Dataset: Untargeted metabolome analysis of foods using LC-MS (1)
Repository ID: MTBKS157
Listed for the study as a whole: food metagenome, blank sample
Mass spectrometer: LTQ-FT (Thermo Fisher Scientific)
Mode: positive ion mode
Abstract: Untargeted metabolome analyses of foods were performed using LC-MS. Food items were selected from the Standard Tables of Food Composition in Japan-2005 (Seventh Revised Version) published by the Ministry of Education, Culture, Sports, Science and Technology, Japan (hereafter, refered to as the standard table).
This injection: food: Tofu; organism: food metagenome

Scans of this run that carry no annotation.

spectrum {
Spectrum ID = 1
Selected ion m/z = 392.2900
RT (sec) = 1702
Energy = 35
# MZ	Abund
279.979	100.0
260.936	80.6
167.063	71.5
149.017	64.8
263.249	51.9
303.161	44.2
149.932	40.5
379.316	34.5
288.984	26.2
332.353	23.7
350.717	18.0
261.866	16.8
245.132	15.4
296.006	14.8
}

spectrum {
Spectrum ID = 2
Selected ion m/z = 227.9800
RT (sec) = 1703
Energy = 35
# MZ	Abund
186.975	100.0
210.033	11.7
209.013	5.1
182.021	4.4
211.128	2.6
193.041	2.3
}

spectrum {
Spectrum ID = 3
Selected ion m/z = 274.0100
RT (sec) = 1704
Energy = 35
# MZ	Abund
256.134	100.0
256.999	38.7
242.729	17.1
185.892	11.8
232.763	10.4
134.059	10.3
172.952	10.2
217.023	9.6
255.232	9.6
174.111	9.0
178.054	8.4
236.893	8.0
211.195	7.8
129.964	6.5
}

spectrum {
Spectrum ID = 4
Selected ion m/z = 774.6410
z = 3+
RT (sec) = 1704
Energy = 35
# MZ	Abund
1985.859	100.0
1922.327	80.6
1961.214	73.5
1932.098	61.4
1888.740	58.3
1987.385	43.9
1951.965	42.2
1880.005	42.1
1956.055	39.7
1909.149	35.1
1992.799	34.4
1944.742	31.6
1930.032	29.8
1984.400	29.1
}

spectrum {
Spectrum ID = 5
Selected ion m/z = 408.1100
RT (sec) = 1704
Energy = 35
# MZ	Abund
390.970	100.0
390.266	55.2
160.150	15.0
372.036	11.5
380.979	9.2
364.304	8.5
279.082	8.4
363.119	7.1
372.736	7.0
321.002	6.7
148.038	6.5
318.894	6.5
350.977	6.1
362.433	5.9
}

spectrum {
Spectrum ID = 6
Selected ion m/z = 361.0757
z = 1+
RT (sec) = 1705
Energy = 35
# MZ	Abund
343.028	100.0
150.989	10.2
344.203	10.2
230.034	8.9
315.080	8.7
286.120	4.7
326.047	4.5
352.275	4.4
181.906	4.1
280.189	3.6
318.856	3.3
303.193	2.7
240.889	2.4
213.973	2.2
}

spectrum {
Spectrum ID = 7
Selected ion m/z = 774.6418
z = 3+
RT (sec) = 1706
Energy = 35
# MZ	Abund
1997.788	100.0
1925.839	87.2
1964.022	62.2
1934.897	47.1
1959.318	45.6
1977.274	39.6
1992.770	35.4
1985.737	28.1
1949.543	26.9
1843.520	26.6
1902.047	26.1
1910.446	25.9
1952.851	25.9
1973.669	25.0
}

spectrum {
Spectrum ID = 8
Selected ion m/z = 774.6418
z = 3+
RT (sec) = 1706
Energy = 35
# MZ	Abund
1981.914	100.0
1982.873	99.5
1980.411	65.0
1891.466	48.8
1785.878	39.7
917.666	36.2
789.109	35.1
1999.330	34.4
1938.427	29.9
1995.844	26.0
1839.893	25.6
1046.981	19.2
1889.995	18.8
1976.571	18.8
}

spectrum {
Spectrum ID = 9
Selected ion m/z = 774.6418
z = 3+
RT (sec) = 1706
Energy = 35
# MZ	Abund
1950.922	100.0
1979.313	86.3
1959.602	49.8
789.282	35.8
917.632	35.5
1965.729	24.3
853.212	24.0
982.246	21.1
1918.197	20.1
1993.238	19.0
1996.769	18.9
762.908	17.0
1967.693	16.0
1919.959	15.5
}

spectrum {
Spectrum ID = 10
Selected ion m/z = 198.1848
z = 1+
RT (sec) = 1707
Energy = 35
# MZ	Abund
156.942	100.0
96.902	39.4
180.093	31.7
111.026	21.0
83.048	19.5
114.140	17.3
106.997	15.8
121.015	13.6
94.952	13.6
135.107	12.9
68.926	11.9
125.015	11.8
93.064	11.6
80.950	11.0
}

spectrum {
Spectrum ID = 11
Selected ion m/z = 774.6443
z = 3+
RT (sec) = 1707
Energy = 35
# MZ	Abund
853.234	100.0
1982.414	94.9
763.043	89.1
917.658	85.5
789.153	83.3
1992.756	81.1
1957.544	64.3
1966.942	63.4
844.285	63.2
918.425	54.5
1937.571	51.0
1881.757	49.6
1952.087	46.6
1993.773	42.0
}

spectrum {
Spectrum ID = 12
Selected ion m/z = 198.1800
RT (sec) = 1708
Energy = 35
# MZ	Abund
120.987	100.0
96.957	89.0
114.019	76.1
82.892	68.4
99.865	54.1
110.912	42.1
180.199	39.7
95.100	38.5
106.989	34.6
156.928	31.5
81.115	31.2
92.969	30.1
156.176	29.8
128.108	29.2
}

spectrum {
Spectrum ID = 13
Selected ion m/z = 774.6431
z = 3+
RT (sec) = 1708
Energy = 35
# MZ	Abund
1993.158	100.0
1882.245	89.4
1853.737	85.0
1981.814	69.2
1938.247	53.4
1856.490	48.6
1999.732	42.1
789.258	39.0
1996.283	35.9
1951.619	34.9
1933.716	34.8
852.942	32.6
1982.828	32.5
917.637	32.1
}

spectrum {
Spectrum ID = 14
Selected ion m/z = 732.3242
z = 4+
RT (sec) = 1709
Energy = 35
# MZ	Abund
1977.820	100.0
1943.591	80.3
1960.541	72.6
1983.498	63.7
1998.449	54.8
1979.992	52.0
1992.960	45.9
1995.956	45.8
1937.630	44.7
1999.657	33.8
1920.147	31.2
1928.307	23.9
1946.869	22.5
1982.428	21.7
}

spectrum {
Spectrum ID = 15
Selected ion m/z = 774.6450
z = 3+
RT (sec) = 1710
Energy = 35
# MZ	Abund
1958.275	100.0
1985.791	76.3
1999.454	49.0
1976.422	31.1
1905.354	25.0
1996.496	19.6
1980.461	17.7
1955.445	15.0
789.116	13.6
1988.442	13.2
1935.675	12.8
1941.172	12.0
1957.001	10.4
1983.859	9.2
}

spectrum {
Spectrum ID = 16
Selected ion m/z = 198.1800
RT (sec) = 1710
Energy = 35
# MZ	Abund
107.097	100.0
82.967	89.5
97.103	89.3
114.001	78.4
120.965	62.8
180.161	47.1
100.064	40.2
134.989	40.2
128.062	34.1
80.899	32.7
95.990	28.9
139.091	22.1
138.109	21.3
85.929	19.6
}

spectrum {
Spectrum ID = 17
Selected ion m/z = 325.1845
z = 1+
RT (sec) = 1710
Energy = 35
# MZ	Abund
269.183	100.0
268.143	60.3
163.065	15.6
189.981	6.8
315.741	2.9
}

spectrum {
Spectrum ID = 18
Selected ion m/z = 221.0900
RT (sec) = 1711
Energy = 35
# MZ	Abund
175.104	100.0
204.071	7.8
202.990	3.6
}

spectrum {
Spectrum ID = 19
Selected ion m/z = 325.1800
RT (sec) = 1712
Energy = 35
# MZ	Abund
269.248	100.0
268.147	40.0
162.942	12.3
189.950	10.2
213.005	2.9
212.267	2.9
126.880	2.8
279.143	2.7
210.057	2.2
145.036	2.1
}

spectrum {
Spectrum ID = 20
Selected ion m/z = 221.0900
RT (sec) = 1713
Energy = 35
# MZ	Abund
175.092	100.0
203.049	5.7
204.085	4.7
}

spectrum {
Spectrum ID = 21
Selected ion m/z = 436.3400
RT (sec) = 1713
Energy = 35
# MZ	Abund
391.068	100.0
418.068	17.2
425.227	8.4
409.040	4.6
419.243	3.0
400.328	2.8
247.063	2.4
210.802	2.4
227.030	2.3
289.263	2.1
357.937	2.1
}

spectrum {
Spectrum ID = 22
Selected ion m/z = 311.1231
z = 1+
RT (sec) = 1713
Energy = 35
# MZ	Abund
183.006	100.0
182.050	54.7
180.065	29.4
294.296	25.0
294.993	19.9
164.943	17.5
249.134	14.0
291.992	13.3
136.065	6.5
137.076	5.6
250.262	4.6
166.089	4.4
130.144	3.0
270.935	2.6
}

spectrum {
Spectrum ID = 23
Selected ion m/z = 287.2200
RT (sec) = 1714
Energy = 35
# MZ	Abund
270.092	100.0
259.124	98.2
259.934	78.5
268.783	72.1
197.072	68.5
157.118	57.5
143.141	52.3
129.973	46.7
223.098	29.8
224.923	28.2
266.845	27.0
271.270	25.1
198.926	24.1
124.990	22.4
}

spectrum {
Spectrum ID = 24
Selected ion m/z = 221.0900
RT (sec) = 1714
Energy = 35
# MZ	Abund
175.032	100.0
204.083	6.1
203.113	4.8
}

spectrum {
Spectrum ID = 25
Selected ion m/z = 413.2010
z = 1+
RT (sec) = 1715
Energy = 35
# MZ	Abund
395.288	100.0
214.863	24.5
392.191	17.7
330.158	13.7
351.093	12.5
401.262	11.4
251.295	10.3
375.179	10.0
230.985	8.8
180.972	7.5
177.066	7.0
308.792	5.6
377.066	5.0
341.188	3.9
}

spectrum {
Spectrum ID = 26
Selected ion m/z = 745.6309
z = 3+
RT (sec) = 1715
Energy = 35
# MZ	Abund
1950.936	100.0
1906.972	66.8
1986.127	53.5
1972.950	52.4
1874.071	39.6
1997.573	36.8
1970.872	30.2
1987.298	25.1
1988.144	25.0
1959.576	19.2
1945.156	13.4
1983.174	13.1
1981.996	12.6
1964.007	11.0
}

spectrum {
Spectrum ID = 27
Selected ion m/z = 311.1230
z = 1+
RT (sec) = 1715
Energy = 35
# MZ	Abund
183.124	100.0
181.981	77.6
166.078	34.9
295.136	22.9
164.960	12.9
294.213	11.4
249.191	9.8
180.158	9.4
240.002	7.0
136.988	5.8
281.202	4.8
275.151	4.6
276.060	4.4
271.075	3.1
}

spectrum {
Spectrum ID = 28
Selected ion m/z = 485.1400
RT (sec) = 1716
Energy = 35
# MZ	Abund
305.112	100.0
322.950	77.1
445.268	50.8
449.925	45.5
467.407	41.6
466.751	38.2
370.370	36.7
443.096	35.9
449.159	28.6
443.891	24.5
403.872	22.9
353.254	16.5
241.142	14.8
465.665	13.0
}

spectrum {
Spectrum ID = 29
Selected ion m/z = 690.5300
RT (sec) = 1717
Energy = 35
# MZ	Abund
657.450	100.0
625.893	75.9
681.062	65.0
631.783	60.3
669.242	55.7
675.977	52.5
433.376	49.8
669.911	48.4
668.013	46.0
662.986	36.6
641.470	35.5
508.558	30.5
654.495	28.8
577.042	28.4
}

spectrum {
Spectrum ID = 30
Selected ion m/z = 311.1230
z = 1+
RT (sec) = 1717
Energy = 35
# MZ	Abund
183.036	100.0
181.996	49.4
295.250	25.5
166.200	9.9
164.956	7.8
293.966	7.1
135.872	5.4
303.307	4.8
270.928	4.2
137.064	3.0
288.935	2.9
275.205	2.9
293.110	2.3
262.941	2.3
}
